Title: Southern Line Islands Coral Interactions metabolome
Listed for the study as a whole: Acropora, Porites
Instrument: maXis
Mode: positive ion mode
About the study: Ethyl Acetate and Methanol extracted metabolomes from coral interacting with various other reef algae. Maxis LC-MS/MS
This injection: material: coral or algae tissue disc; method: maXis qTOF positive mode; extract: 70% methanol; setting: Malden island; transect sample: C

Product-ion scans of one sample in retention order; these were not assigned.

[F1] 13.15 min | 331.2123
112.0750 86.68 | 123.0453 82.22 | 123.0784 100.00 | 162.1213 71.13 | 204.8703 73.30 | 220.0226 79.99 | 243.0939 86.68 | 252.7646 75.53 | 329.1342 91.08 | 329.1864 75.53

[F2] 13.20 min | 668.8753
158.9649 25.98 | 226.9498 100.00 | 227.9502 19.70 | 307.0790 16.71 | 362.9207 60.30 | 430.9130 51.37 | 498.9144 28.66 | 566.8796 16.42 | 567.8948 17.31 | 634.8781 16.13

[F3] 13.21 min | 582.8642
158.9653 25.98 | 175.1165 22.84 | 226.9510 68.90 | 230.9185 19.69 | 242.9259 100.00 | 244.9185 20.47 | 244.9628 22.84 | 279.1469 37.40 | 310.8772 18.90 | 581.3250 26.78

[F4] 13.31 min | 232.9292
110.9742 43.53 | 112.9219 100.00 | 121.0077 55.57 | 129.0428 44.43 | 134.9511 43.53 | 140.9181 76.86 | 158.9271 75.00 | 176.9416 69.43 | 186.9328 54.64 | 222.9381 52.78

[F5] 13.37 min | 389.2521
125.0899 43.53 | 127.0744 47.22 | 149.0194 57.42 | 177.0927 41.67 | 255.1542 42.60 | 261.1469 45.36 | 283.8717 41.67 | 317.7960 47.22 | 319.1244 43.53 | 389.2517 100.00

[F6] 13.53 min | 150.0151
106.0670 35.30 | 119.0586 37.26 | 130.9584 43.14 | 133.0691 100.00 | 134.0904 18.63 | 135.1064 40.19

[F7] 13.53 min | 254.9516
95.0889 50.00 | 115.9712 58.89 | 123.0836 51.12 | 131.0905 54.44 | 147.9895 57.76 | 162.9216 54.44 | 167.9216 55.57 | 198.9210 100.00 | 228.0163 54.44 | 234.9598 52.25

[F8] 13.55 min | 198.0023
64.9462 30.10 | 109.0288 27.27 | 114.9702 31.25 | 120.9508 71.58 | 126.9691 36.94 | 138.9548 61.91 | 138.9614 100.00 | 139.0044 28.42 | 156.9601 73.29 | 174.9752 39.77

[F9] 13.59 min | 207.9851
106.0648 38.13 | 122.9491 56.69 | 125.9596 45.36 | 138.9637 100.00 | 156.9811 52.59 | 158.9724 43.31 | 160.9106 41.24 | 176.1221 51.56 | 185.0087 43.31 | 189.9439 39.18

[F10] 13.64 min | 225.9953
97.9685 46.46 | 98.9626 34.64 | 101.9485 35.42 | 138.9616 100.00 | 145.9529 38.57 | 148.9497 33.86 | 156.9745 77.93 | 158.9248 33.86 | 167.9182 68.51 | 185.9352 39.38

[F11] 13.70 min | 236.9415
136.9208 100.00 | 154.9273 28.08 | 156.9714 29.25 | 186.9415 29.25 | 195.9137 29.83 | 203.9355 40.94 | 211.9406 28.08 | 212.9608 30.42 | 216.9440 29.25 | 234.9477 29.25

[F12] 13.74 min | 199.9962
106.9892 50.34 | 120.9537 61.13 | 138.9538 60.45 | 139.9468 34.52 | 140.9587 84.91 | 156.9606 48.93 | 157.9630 35.96 | 158.9595 35.96 | 174.9837 100.00 | 175.9794 49.63

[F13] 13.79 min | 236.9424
104.9649 50.44 | 136.9216 43.36 | 150.9628 54.00 | 160.0357 44.24 | 183.9382 51.32 | 188.0220 58.40 | 206.0410 46.90 | 212.9634 51.32 | 231.9489 46.02 | 234.9487 100.00

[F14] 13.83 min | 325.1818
98.9586 43.95 | 145.0981 48.34 | 181.0345 47.24 | 203.8812 51.66 | 219.9205 45.04 | 226.9054 45.04 | 230.9074 51.66 | 231.9732 52.73 | 263.9058 100.00 | 288.9175 46.14

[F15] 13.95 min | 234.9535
136.9214 100.00 | 154.9333 68.12 | 164.9195 40.53 | 182.9384 49.15 | 183.9196 43.12 | 191.9446 37.94 | 194.9471 53.47 | 210.9412 38.79 | 216.8443 39.65 | 216.9390 95.70

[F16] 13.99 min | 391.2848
149.0239 100.00 | 218.8768 30.54 | 238.9608 29.00 | 256.8740 30.54 | 282.8900 37.40 | 298.8700 29.00 | 316.8565 28.25 | 320.8940 35.11 | 330.8642 33.59 | 389.2613 25.95
